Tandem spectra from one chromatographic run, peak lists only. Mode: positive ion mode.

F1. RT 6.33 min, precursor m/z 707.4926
699.9062 5
663.5717 5
663.4863 8
563.2501 5
534.2429 5
469.9480 5
452.8242 7
436.9753 8
428.4105 5
335.7200 6
335.0724 9
316.1642 5
311.2913 5
311.2294 14
304.0670 5
249.8911 6
57.0733 18
45.0458 100

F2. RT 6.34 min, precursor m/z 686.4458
686.4370 100
682.4660 5
645.3247 4
535.2258 3
525.5361 4
484.4399 3
469.3510 6
431.0866 6
419.1754 4
382.8629 7
374.3916 5
368.9702 3
343.0113 20
313.2844 5
313.2569 5
295.9389 6
160.0704 3
61.9503 4

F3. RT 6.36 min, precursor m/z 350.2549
228.1318 9
192.0564 9
171.1641 9
171.1131 50
144.1508 11
143.0913 22
117.1060 17
117.0731 49
115.1447 12
115.0973 100
103.0591 14
98.8575 10
89.0360 45
87.0599 10
61.0136 8
59.0289 9
56.0498 18
45.0393 10

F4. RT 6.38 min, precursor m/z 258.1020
240.0870 33
229.8611 4
186.0520 33
168.0377 5
157.0811 10
113.9941 4
108.0913 14
106.0656 100
93.0905 8
93.0545 15
45.0430 11

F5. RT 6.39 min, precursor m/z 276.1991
261.8625 16
241.2236 15
239.9228 10
213.1343 10
170.8399 11
115.1390 12
115.0970 75
91.0562 11
89.0683 11
89.0405 27
87.0855 33
87.0653 100
60.9373 17

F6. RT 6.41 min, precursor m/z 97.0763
97.0741 100
81.0418 8
56.9820 6
56.0875 17
56.0499 99

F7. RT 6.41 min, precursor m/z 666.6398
666.6371 60
606.3531 3
606.3069 2
587.0516 2
586.9131 4
421.0490 4
415.2486 4
384.4604 2
324.7285 2
314.8682 2
312.3038 3
311.7709 2
311.6718 3
311.2908 100
283.2578 3
227.8508 3
209.0705 2
59.0580 14

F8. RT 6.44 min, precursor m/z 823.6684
823.6618 25
819.1409 2
816.7927 2
765.8547 2
746.5915 3
651.4366 2
650.6014 2
562.9094 3
524.3912 2
522.7550 2
361.1640 2
346.9474 2
235.1249 2
184.2251 2
184.1387 5
184.0732 100
177.8569 2
86.0966 13

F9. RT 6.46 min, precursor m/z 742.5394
742.5415 100
704.8878 12
699.4987 38
684.4057 13
665.5533 11
665.4843 10
601.5223 41
579.5153 35
542.0920 11
430.2663 9
347.0646 9
172.8537 18
164.0062 62
121.0009 9
120.9638 41
95.0899 14
86.1006 21
43.0400 13

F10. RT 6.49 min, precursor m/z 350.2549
250.2180 6
217.1404 15
216.9414 5
171.1239 46
170.8038 8
143.0876 19
139.8654 5
124.1335 7
124.0880 14
117.0779 5
115.0944 100
115.0581 29
101.9482 6
89.0404 98
87.0990 8
87.0602 47
59.0361 18
56.0539 16

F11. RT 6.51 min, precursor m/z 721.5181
721.5133 4
663.4871 2
580.7235 2
580.5361 27
579.6024 2
579.5219 10
537.1182 2
495.2732 2
186.1868 4
186.1184 3
186.0385 22
166.1670 2
86.0985 2
85.1013 4
59.0610 100
57.0722 2
44.0484 6
42.0349 5

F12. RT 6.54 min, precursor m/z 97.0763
97.0741 55
80.0749 11
57.0582 32
56.0486 100
42.0375 58

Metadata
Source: Mus musculus
Study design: Stool and cecal contents from mice were compared across groups: germ free controls, mice humanized with microbiota from an alcoholic cirrhosis donor, and those also treated with Lactobacillus rhamnosus GG. The study asks how alcohol-associated microbiota and LGG affect gut metabolism.
Method: Q-TOF positive mode, MS/MS, CSH column
Dataset: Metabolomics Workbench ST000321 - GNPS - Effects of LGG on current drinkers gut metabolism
